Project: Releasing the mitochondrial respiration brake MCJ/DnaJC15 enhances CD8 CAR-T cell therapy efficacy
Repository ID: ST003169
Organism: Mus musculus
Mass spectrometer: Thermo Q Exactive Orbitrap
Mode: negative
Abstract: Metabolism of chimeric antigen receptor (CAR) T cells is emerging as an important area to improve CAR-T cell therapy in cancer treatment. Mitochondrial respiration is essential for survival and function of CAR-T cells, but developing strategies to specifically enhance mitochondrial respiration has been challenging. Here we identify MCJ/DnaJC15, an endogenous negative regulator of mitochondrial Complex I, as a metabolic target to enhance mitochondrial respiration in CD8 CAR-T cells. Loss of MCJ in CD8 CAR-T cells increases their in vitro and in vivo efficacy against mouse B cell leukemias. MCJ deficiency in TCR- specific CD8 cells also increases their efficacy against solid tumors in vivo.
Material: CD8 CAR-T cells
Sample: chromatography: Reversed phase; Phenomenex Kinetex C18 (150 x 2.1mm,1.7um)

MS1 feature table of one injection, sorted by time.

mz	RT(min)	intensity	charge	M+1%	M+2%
145.051	1.99	3.0e5	-	-	-
217.108	1.99	2.5e5	-	-	-
681.418	1.99	2.5e5	-	-	-
429.213	1.99	2.4e5	-	-	-
373.223	1.99	2.3e5	-	-	-
499.295	1.99	1.7e5	-	-	-
683.342	1.99	1.7e5	-	-	-
914.540	1.99	1.6e5	-	-	-
692.378	1.99	1.4e5	-	-	-
457.244	1.99	1.4e5	-	-	-
696.409	1.99	1.3e5	-	-	-
896.529	1.99	1.1e5	-	-	-
389.237	1.99	9.0e4	-	-	-
721.413	1.99	8.8e4	-	-	-
664.383	1.99	4.0e5	-	-	-
898.545	1.99	2.5e5	-	-	-
706.394	1.99	2.3e5	-	-	-
803.564	1.99	1.8e5	-	-	-
889.564	1.99	1.7e5	-	-	-
566.347	1.99	1.5e5	-	-	-
181.123	1.99	1.4e5	-	-	-
746.425	1.99	1.3e5	-	-	-
678.362	1.99	1.2e5	-	-	-
697.357	2.00	6.1e5	1	44	-
694.430	2.00	3.0e5	1	42	-
473.284	2.00	3.0e5	-	-	-
325.202	2.00	2.9e5	-	-	-
602.327	2.00	2.3e5	-	-	-
447.224	2.00	2.3e5	-	-	-
679.403	2.00	1.8e5	-	-	-
704.414	2.00	1.4e5	-	-	-
609.324	2.00	1.3e5	-	-	-
505.266	2.00	1.2e5	-	-	-
696.373	2.00	1.1e5	-	-	-
596.393	2.00	1.0e5	-	-	-
425.258	2.00	4.3e5	-	-	-
165.056	2.00	2.2e5	-	-	-
399.202	2.00	1.6e5	-	-	-
391.234	2.00	1.3e5	-	-	-
706.430	2.00	1.2e5	-	-	-
125.097	2.00	9.6e4	-	-	-
469.283	2.01	3.0e5	-	-	-
543.445	2.01	1.7e5	-	-	-
830.592	2.01	1.5e5	-	-	-
147.959	2.01	1.1e5	-	-	-
732.410	2.01	1.0e5	-	-	-
375.239	2.01	9.1e4	-	-	-
343.176	2.01	4.1e5	1	21	-
678.399	2.01	3.9e5	-	-	-
761.581	2.01	2.8e5	-	-	-
578.347	2.01	2.2e5	-	-	-
461.239	2.01	2.2e5	-	-	-
513.310	2.01	1.8e5	-	-	-
758.462	2.01	1.6e5	-	-	-
573.328	2.01	1.5e5	-	-	-
378.140	2.01	1.4e5	-	-	-
370.224	2.01	1.3e5	-	-	-
723.373	2.01	1.3e5	-	-	-
139.040	2.01	1.1e5	-	-	-
680.415	2.01	6.0e5	-	-	-
236.105	2.01	5.4e5	-	-	-
403.197	2.01	5.2e5	-	-	-
439.274	2.01	4.5e5	-	-	-
221.155	2.01	3.9e5	-	-	-
357.192	2.01	3.6e5	-	-	-
329.153	2.01	3.3e5	-	-	-
708.446	2.01	3.2e5	-	-	-
356.171	2.01	2.8e5	-	-	-
141.092	2.01	2.4e5	-	-	-
445.245	2.01	1.9e5	-	-	-
97.030	2.01	1.9e5	-	-	-
208.106	2.01	1.8e5	-	-	-
580.362	2.01	1.7e5	-	-	-
389.292	2.01	1.6e5	-	-	-
220.147	2.01	1.6e5	-	-	-
339.182	2.01	1.3e5	-	-	-
620.357	2.01	1.1e5	-	-	-
557.336	2.01	1.1e5	-	-	-
503.250	2.01	1.1e5	-	-	-
185.155	2.01	8.5e4	-	-	-
415.234	2.02	3.2e5	-	-	-
327.218	2.02	2.9e5	-	-	-
713.375	2.02	2.8e5	1	45	-
785.517	2.02	2.2e5	-	-	-
804.576	2.02	2.0e5	-	-	-
165.092	2.02	1.8e5	-	-	-
450.234	2.02	1.6e5	-	-	-
443.229	2.02	1.4e5	-	-	-
892.549	2.02	1.3e5	-	-	-
74.025	2.02	9.1e4	-	-	-
747.566	2.02	2.4e5	1	54	-
270.208	2.02	1.5e5	-	-	-
508.268	2.02	1.5e5	-	-	-
435.224	2.02	1.3e5	-	-	-
343.249	2.02	1.2e5	-	-	-
920.550	2.02	1.0e5	-	-	-
357.265	2.02	9.7e4	-	-	-
806.498	2.03	5.6e5	-	-	-
287.186	2.03	5.0e5	-	-	-
269.176	2.03	4.3e5	-	-	-
